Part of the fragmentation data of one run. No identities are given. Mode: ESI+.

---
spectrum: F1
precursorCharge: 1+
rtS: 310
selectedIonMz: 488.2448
x: [465.2271,448.2225,447.2193,430.2095,429.2085,428.2050,412.2002,411.1983,409.1832,407.1683,395.1698,162.1126]
h: [6,17,100,10,59,7,4,38,9,4,4,7]

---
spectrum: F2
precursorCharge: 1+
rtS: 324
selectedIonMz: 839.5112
x: [447.2203,443.1879,430.2130,429.2086,428.2042,412.2019,411.1983,410.1924,409.1817,407.1660,363.1754]
h: [8,6,6,51,6,15,100,6,21,5,6]

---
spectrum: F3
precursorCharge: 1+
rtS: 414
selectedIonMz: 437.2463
x: [378.2108,373.2036,356.1967,355.1929,338.1845,337.1821,335.1663,333.1518]
h: [6,5,7,58,9,100,22,3]

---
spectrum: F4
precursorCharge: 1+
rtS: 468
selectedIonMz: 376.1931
x: [355.1878,336.1680,335.1663,333.1511,331.1384,90.9766,80.9480]
h: [3,6,100,7,4,12,4]

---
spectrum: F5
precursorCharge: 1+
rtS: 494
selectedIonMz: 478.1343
x: [443.3516,438.1092,437.1075,302.9602,284.9520,240.1351,225.0980,223.2022,208.8837,165.0912,133.0866,111.9159,90.9766,82.9646,80.9480,61.9536]
h: [8,22,100,8,7,5,6,6,8,52,6,5,44,5,28,5]

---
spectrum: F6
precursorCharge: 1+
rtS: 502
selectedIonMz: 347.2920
x: [347.2930,184.8888,173.0468,90.9766,80.9480]
h: [100,7,5,42,7]

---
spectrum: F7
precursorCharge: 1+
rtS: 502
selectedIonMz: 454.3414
x: [454.3418,306.2845,305.2807,213.0882,173.0535,172.0495,90.9766,89.0596,57.0703]
h: [100,1,10,3,1,14,1,1,1]

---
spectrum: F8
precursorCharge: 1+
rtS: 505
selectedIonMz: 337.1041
x: [337.1041,269.8672,184.8887,103.8987,90.9767,82.9448,80.9479,73.0285]
h: [100,7,66,8,15,10,34,7]

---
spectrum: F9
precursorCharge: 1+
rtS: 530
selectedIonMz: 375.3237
x: [375.3238,107.9663,90.9767,80.9481]
h: [100,6,24,16]

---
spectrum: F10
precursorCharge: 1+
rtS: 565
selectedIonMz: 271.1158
x: [271.1146,184.8891,174.1036,162.9981,142.9449,135.0028,90.9763]
h: [100,15,3,7,3,70,4]

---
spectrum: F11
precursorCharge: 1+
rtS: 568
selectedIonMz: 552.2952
x: [408.8344,221.1289,197.9676,162.9978,90.9767,80.9478]
h: [54,45,52,55,86,100]

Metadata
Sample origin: Mus musculus
Mass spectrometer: Q Exactive
Preparation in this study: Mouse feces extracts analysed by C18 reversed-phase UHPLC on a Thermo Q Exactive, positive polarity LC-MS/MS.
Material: feces
Genotype: wild type
Medium: high-fat diet
Study: SEED - Fpr1
